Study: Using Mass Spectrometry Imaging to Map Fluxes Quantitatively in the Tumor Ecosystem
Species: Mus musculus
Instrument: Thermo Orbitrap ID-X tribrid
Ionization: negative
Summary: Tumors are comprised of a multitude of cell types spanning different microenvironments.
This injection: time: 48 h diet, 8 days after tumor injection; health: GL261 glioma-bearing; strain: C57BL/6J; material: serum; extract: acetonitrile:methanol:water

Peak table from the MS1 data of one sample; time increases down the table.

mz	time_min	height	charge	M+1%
255.242	4.14	9.0e3	-	-
325.032	4.14	8.1e3	-	-
508.175	4.14	6.6e3	-	-
255.240	4.14	6.0e3	-	-
487.307	4.14	6.0e3	1	41
688.212	4.14	5.0e3	-	-
297.153	4.14	4.8e3	-	-
254.884	4.14	4.5e3	-	-
511.184	4.14	4.4e3	-	-
88.040	4.14	4.3e3	-	-
509.177	4.14	4.1e3	-	-
187.028	4.14	3.9e3	-	-
134.074	4.14	3.5e3	-	-
470.190	4.14	2.8e3	-	-
110.976	4.14	2.7e3	-	-
267.064	4.17	2.8e4	-	-
232.926	4.17	2.3e4	-	-
268.071	4.17	1.5e4	-	-
281.251	4.17	1.2e4	-	-
190.039	4.17	8.4e3	-	-
272.098	4.17	7.9e3	-	-
272.082	4.17	6.7e3	-	-
537.161	4.17	6.6e3	-	-
68.996	4.17	6.3e3	-	-
236.108	4.17	5.7e3	-	-
309.063	4.17	5.4e3	-	-
774.248	4.17	5.1e3	-	-
539.168	4.17	4.9e3	-	-
173.425	4.17	4.9e3	-	-
267.099	4.17	4.9e3	-	-
131.990	4.17	4.5e3	-	-
775.253	4.17	4.3e3	-	-
201.113	4.17	3.5e3	-	-
253.019	4.17	3.3e3	-	-
131.035	4.17	3.3e3	-	-
112.052	4.17	3.2e3	-	-
348.997	4.17	3.1e3	-	-
74.991	4.17	2.9e3	-	-
576.149	4.21	5.5e4	1	26
306.060	4.21	5.3e4	-	-
574.142	4.21	3.0e4	-	-
136.892	4.21	2.3e4	-	-
535.155	4.21	2.2e4	1	38
575.146	4.21	2.1e4	-	-
308.057	4.21	1.3e4	-	-
307.054	4.21	1.1e4	-	-
540.172	4.21	1.0e4	-	-
538.165	4.21	8.2e3	-	-
167.837	4.21	7.3e3	-	-
187.021	4.21	6.7e3	-	-
579.159	4.21	6.7e3	-	-
259.998	4.21	6.0e3	-	-
232.032	4.21	5.4e3	-	-
148.015	4.21	3.6e3	-	-
188.032	4.21	3.4e3	-	-
192.036	4.21	3.3e3	-	-
132.900	4.21	3.2e3	-	-
94.985	4.21	3.2e3	-	-
327.029	4.21	3.0e3	-	-
114.020	4.21	2.7e3	-	-
571.132	4.24	1.3e5	1	31
308.068	4.24	1.1e5	1	7
261.002	4.24	4.5e4	-	-
267.081	4.24	4.0e4	1	23
307.064	4.24	3.1e4	-	-
230.009	4.24	1.9e4	-	-
237.124	4.24	1.7e4	1	24
226.012	4.24	9.2e3	-	-
309.061	4.24	8.8e3	-	-
127.897	4.24	8.6e3	-	-
79.957	4.24	7.9e3	-	-
127.948	4.24	7.7e3	-	-
270.093	4.24	7.4e3	-	-
267.090	4.24	7.2e3	-	-
839.213	4.24	6.9e3	-	-
255.985	4.24	6.9e3	-	-
227.003	4.24	6.7e3	-	-
330.069	4.24	6.6e3	-	-
215.005	4.24	6.4e3	-	-
254.015	4.24	6.3e3	-	-
267.061	4.24	5.9e3	-	-
593.114	4.24	5.4e3	-	-
845.232	4.24	5.4e3	-	-
227.002	4.24	5.4e3	-	-
159.920	4.24	5.4e3	-	-
270.091	4.24	5.3e3	-	-
210.938	4.24	4.7e3	-	-
127.898	4.24	4.5e3	-	-
129.020	4.24	4.4e3	-	-
169.834	4.24	4.4e3	-	-
514.139	4.24	4.3e3	-	-
171.832	4.24	4.3e3	-	-
184.098	4.24	4.2e3	-	-
257.151	4.24	4.1e3	-	-
221.157	4.24	4.0e3	-	-
228.009	4.24	3.9e3	-	-
210.983	4.24	3.9e3	-	-
110.976	4.24	3.4e3	-	-
115.041	4.24	3.4e3	-	-
111.000	4.24	3.3e3	-	-
213.149	4.24	3.0e3	-	-
91.022	4.27	1.2e5	1	5
254.982	4.27	7.4e4	1	6
235.014	4.27	5.8e4	-	-
232.013	4.27	1.8e4	-	-
208.985	4.27	1.1e4	-	-
232.015	4.27	1.0e4	-	-
397.080	4.27	9.6e3	-	-
257.991	4.27	8.4e3	-	-
135.974	4.27	7.8e3	-	-
449.025	4.27	7.4e3	-	-
208.940	4.27	7.1e3	-	-
234.010	4.27	6.5e3	-	-
132.871	4.27	6.3e3	-	-
399.077	4.27	6.0e3	-	-
127.949	4.27	5.8e3	-	-
257.994	4.27	5.3e3	-	-
79.958	4.27	5.0e3	-	-
258.995	4.27	5.0e3	-	-
111.009	4.27	4.6e3	-	-
226.015	4.27	4.3e3	-	-
90.010	4.27	4.0e3	-	-
134.037	4.27	3.8e3	-	-
175.025	4.27	3.1e3	-	-
103.022	4.27	2.9e3	-	-
116.025	4.27	2.7e3	-	-
230.006	4.31	3.3e4	1	24
228.000	4.31	2.3e4	-	-
231.010	4.31	1.8e4	-	-
129.019	4.31	1.1e4	-	-
138.860	4.31	5.8e3	-	-
142.998	4.31	5.7e3	-	-
121.030	4.31	5.0e3	-	-
231.000	4.31	4.8e3	-	-
361.009	4.31	4.4e3	-	-
179.021	4.31	4.0e3	-	-
215.008	4.31	4.0e3	-	-
233.023	4.31	3.9e3	-	-
258.997	4.31	2.8e3	-	-
229.997	4.34	8.7e3	-	-
99.009	4.34	6.0e3	-	-
134.036	4.34	5.4e3	-	-
181.028	4.34	3.3e3	-	-
76.971	4.38	1.1e4	-	-
152.997	4.38	7.7e3	-	-
169.835	4.38	6.9e3	-	-
210.935	4.38	5.7e3	-	-
144.045	4.38	5.2e3	-	-
516.326	4.38	3.5e3	-	-
260.000	4.38	3.4e3	-	-
150.002	4.38	3.3e3	-	-
199.043	4.41	2.6e4	-	-
207.057	4.41	2.3e4	-	-
277.015	4.41	1.7e4	-	-
268.079	4.41	1.6e4	-	-
223.028	4.41	1.3e4	-	-
632.174	4.41	9.0e3	-	-
269.083	4.41	8.0e3	-	-
279.012	4.41	6.3e3	-	-
226.057	4.41	4.8e3	-	-
202.038	4.45	5.6e4	1	8
207.055	4.45	4.1e4	-	-
223.082	4.45	3.3e4	-	-
345.013	4.45	2.7e4	1	9
303.012	4.45	2.0e4	1	18
164.064	4.45	1.1e4	-	-
169.081	4.45	9.7e3	-	-
335.116	4.45	7.7e3	-	-
169.083	4.45	7.1e3	-	-
380.990	4.45	6.7e3	-	-
223.031	4.45	6.6e3	-	-
272.093	4.45	6.5e3	-	-
344.016	4.45	5.5e3	-	-
474.844	4.45	5.4e3	-	-
660.333	4.45	4.3e3	-	-
90.019	4.45	4.1e3	-	-
206.052	4.45	4.0e3	-	-
422.990	4.45	3.7e3	-	-
297.156	4.45	3.3e3	-	-
658.327	4.45	3.1e3	-	-
657.323	4.45	3.0e3	-	-
475.843	4.45	2.8e3	-	-
202.048	4.48	2.9e4	1	15
199.045	4.48	2.1e4	-	-
202.050	4.48	1.7e4	-	-
223.084	4.48	1.5e4	-	-
199.032	4.48	1.4e4	-	-
204.054	4.48	1.3e4	-	-
199.047	4.48	1.1e4	-	-
203.051	4.48	8.6e3	-	-
96.978	4.48	7.1e3	-	-
279.015	4.48	5.2e3	-	-
199.048	4.48	4.7e3	-	-
135.975	4.48	4.6e3	-	-
108.902	4.48	3.8e3	-	-
415.876	4.48	3.3e3	-	-
90.028	4.52	9.8e4	-	-
156.007	4.52	8.6e3	-	-
217.102	4.52	4.5e3	-	-
633.178	4.52	3.9e3	-	-
135.969	4.52	3.5e3	-	-
216.099	4.52	3.4e3	-	-
75.963	4.52	2.9e3	-	-
91.032	4.55	8.4e4	-	-
151.028	4.55	5.1e3	-	-
268.904	4.55	4.5e3	-	-
653.141	4.55	3.7e3	-	-
257.994	4.55	3.4e3	-	-
256.059	4.59	1.0e4	-	-
294.179	4.59	7.4e3	-	-
394.858	4.59	4.1e3	-	-
217.030	4.59	3.1e3	-	-
196.065	4.63	1.7e4	-	-
208.940	4.63	1.5e4	-	-
233.924	4.63	1.3e4	-	-
287.912	4.63	1.2e4	-	-
210.938	4.63	9.7e3	-	-
208.941	4.63	9.7e3	-	-
262.079	4.63	9.4e3	-	-
284.270	4.63	9.4e3	-	-
329.153	4.63	8.4e3	-	-
414.876	4.63	7.3e3	-	-
268.901	4.63	6.8e3	-	-
256.062	4.63	6.1e3	-	-
262.082	4.63	5.6e3	-	-
292.892	4.63	4.1e3	-	-
225.026	4.63	4.0e3	-	-
264.086	4.63	3.9e3	-	-
260.073	4.63	3.7e3	-	-
261.076	4.63	3.4e3	-	-
258.075	4.63	3.4e3	-	-
150.887	4.63	3.3e3	-	-
152.884	4.63	3.1e3	-	-
277.934	4.63	2.9e3	-	-
87.009	4.63	2.7e3	-	-
78.959	4.66	1.3e5	-	-
136.863	4.66	8.8e4	-	-
209.935	4.66	8.7e4	1	4
293.177	4.66	7.7e4	1	6
336.900	4.66	6.9e4	-	-
154.948	4.66	4.8e4	-	-
650.141	4.66	3.7e4	1	30
172.958	4.66	1.8e4	-	-
149.047	4.66	1.6e4	-	-
364.890	4.66	1.2e4	-	-
390.886	4.66	1.1e4	1	34
396.866	4.66	7.8e3	1	27
338.896	4.66	6.1e3	-	-
289.909	4.66	5.8e3	-	-
686.117	4.66	5.4e3	1	46
366.887	4.66	4.8e3	-	-
195.044	4.66	4.5e3	-	-
310.903	4.66	4.2e3	-	-
326.961	4.66	3.7e3	-	-
393.278	4.66	3.5e3	-	-
217.048	4.66	3.4e3	-	-
93.010	4.66	3.4e3	-	-
258.056	4.66	3.2e3	-	-
264.076	4.66	3.1e3	-	-
158.952	4.66	2.9e3	-	-
389.890	4.66	2.8e3	-	-
162.077	4.66	2.7e3	-	-
290.906	4.66	2.7e3	-	-
156.006	4.70	8.3e4	-	-
259.130	4.70	3.7e4	-	-
260.133	4.70	1.9e4	-	-
261.137	4.70	1.8e4	-	-
261.139	4.70	1.7e4	-	-
262.140	4.70	1.6e4	-	-
280.052	4.70	1.5e4	-	-
260.136	4.70	1.3e4	-	-
153.999	4.70	1.2e4	-	-
262.142	4.70	1.1e4	-	-
263.144	4.70	1.0e4	-	-
108.029	4.70	6.9e3	-	-
242.078	4.70	6.7e3	-	-
157.006	4.70	4.9e3	-	-
283.072	4.70	4.8e3	-	-
80.975	4.70	4.7e3	-	-
197.082	4.70	4.7e3	-	-
105.019	4.70	4.7e3	-	-
148.048	4.70	4.3e3	-	-
242.081	4.70	4.1e3	-	-
219.037	4.70	4.1e3	-	-
331.150	4.70	4.0e3	-	-
155.048	4.70	3.4e3	-	-
315.908	4.70	2.7e3	-	-
92.929	4.73	1.2e5	-	-
78.959	4.73	1.1e5	-	-
278.056	4.73	6.0e4	-	-
173.057	4.73	2.1e4	-	-
173.058	4.73	1.4e4	-	-
153.031	4.73	1.2e4	-	-
248.079	4.73	1.1e4	-	-
175.063	4.73	8.4e3	-	-
174.060	4.73	6.2e3	-	-
251.092	4.73	5.5e3	-	-
108.030	4.73	5.3e3	-	-
297.128	4.73	5.0e3	-	-
315.905	4.73	4.5e3	-	-
155.046	4.73	4.4e3	-	-
247.078	4.73	4.3e3	-	-
284.075	4.73	4.3e3	-	-
190.041	4.73	4.2e3	-	-
292.894	4.73	3.6e3	-	-
176.067	4.73	3.1e3	-	-
246.058	4.77	3.7e4	1	6
293.115	4.77	2.2e4	-	-
249.082	4.77	1.6e4	-	-
250.086	4.77	1.5e4	-	-
295.121	4.77	1.5e4	-	-
294.118	4.77	1.3e4	-	-
128.035	4.77	1.3e4	-	-
251.089	4.77	1.2e4	-	-
296.125	4.77	1.2e4	-	-
244.066	4.77	1.2e4	-	-
248.081	4.77	1.1e4	-	-
335.902	4.77	1.1e4	-	-
279.039	4.77	1.1e4	-	-
337.899	4.77	1.0e4	-	-
249.085	4.77	9.1e3	-	-
247.076	4.77	8.6e3	-	-
236.105	4.77	7.1e3	-	-
153.032	4.77	6.2e3	-	-
246.072	4.77	5.8e3	-	-
212.931	4.77	4.7e3	-	-
132.871	4.77	3.2e3	-	-
259.921	4.77	3.2e3	-	-
187.098	4.80	3.0e4	-	-
142.066	4.80	2.8e4	-	-
443.150	4.80	2.1e4	1	23
311.912	4.80	1.9e4	-	-
263.038	4.80	1.2e4	-	-
187.099	4.80	1.2e4	-	-
159.093	4.80	7.5e3	-	-
317.037	4.80	7.5e3	-	-
250.088	4.80	7.1e3	-	-
377.048	4.80	6.5e3	-	-
96.972	4.80	6.3e3	-	-
190.039	4.80	6.0e3	-	-
239.053	4.80	5.2e3	-	-
239.066	4.80	5.2e3	-	-
154.869	4.80	5.1e3	-	-
102.056	4.80	3.9e3	-	-
169.100	4.80	3.5e3	-	-
257.927	4.80	3.4e3	-	-
380.906	4.80	3.1e3	-	-
312.910	4.84	1.3e5	-	-
70.946	4.84	9.1e4	-	-
261.041	4.84	3.2e4	-	-
314.906	4.84	2.7e4	-	-
203.087	4.84	2.6e4	-	-
203.089	4.84	2.2e4	-	-
407.173	4.84	2.0e4	-	-
242.060	4.84	1.4e4	-	-
258.924	4.84	1.2e4	-	-
196.067	4.84	1.0e4	-	-
203.091	4.84	8.4e3	-	-
130.088	4.84	8.0e3	-	-
208.942	4.84	6.6e3	-	-
429.155	4.84	6.4e3	-	-
487.114	4.84	6.4e3	-	-
185.076	4.84	6.1e3	-	-
204.080	4.84	5.5e3	-	-
179.056	4.84	5.4e3	-	-
257.924	4.84	4.9e3	-	-
319.000	4.84	4.4e3	-	-
203.093	4.84	4.3e3	-	-
234.931	4.84	4.1e3	-	-
275.938	4.84	3.9e3	-	-
274.062	4.84	3.2e3	-	-
291.210	4.84	2.7e3	-	-
330.920	4.87	5.2e4	1	9
276.932	4.87	3.8e4	-	-
198.954	4.87	2.1e4	-	-
258.921	4.87	1.9e4	-	-
132.955	4.87	1.6e4	-	-
238.095	4.87	1.5e4	-	-
313.909	4.87	1.4e4	-	-
272.065	4.87	1.4e4	-	-
273.068	4.87	1.3e4	-	-
271.061	4.87	1.2e4	-	-
269.055	4.87	1.2e4	1	26
198.956	4.87	9.9e3	-	-
273.071	4.87	8.6e3	-	-
263.041	4.87	8.5e3	-	-
329.923	4.87	8.2e3	-	-
252.942	4.87	8.1e3	-	-
270.058	4.87	6.8e3	-	-
275.935	4.87	6.7e3	-	-
272.067	4.87	6.5e3	-	-
325.187	4.87	5.8e3	-	-
278.075	4.87	5.2e3	-	-
440.874	4.87	5.1e3	-	-
239.098	4.87	4.7e3	-	-
378.045	4.87	4.7e3	-	-
277.931	4.87	4.6e3	-	-
119.035	4.87	4.4e3	-	-
145.054	4.87	4.4e3	-	-
236.062	4.87	4.1e3	-	-
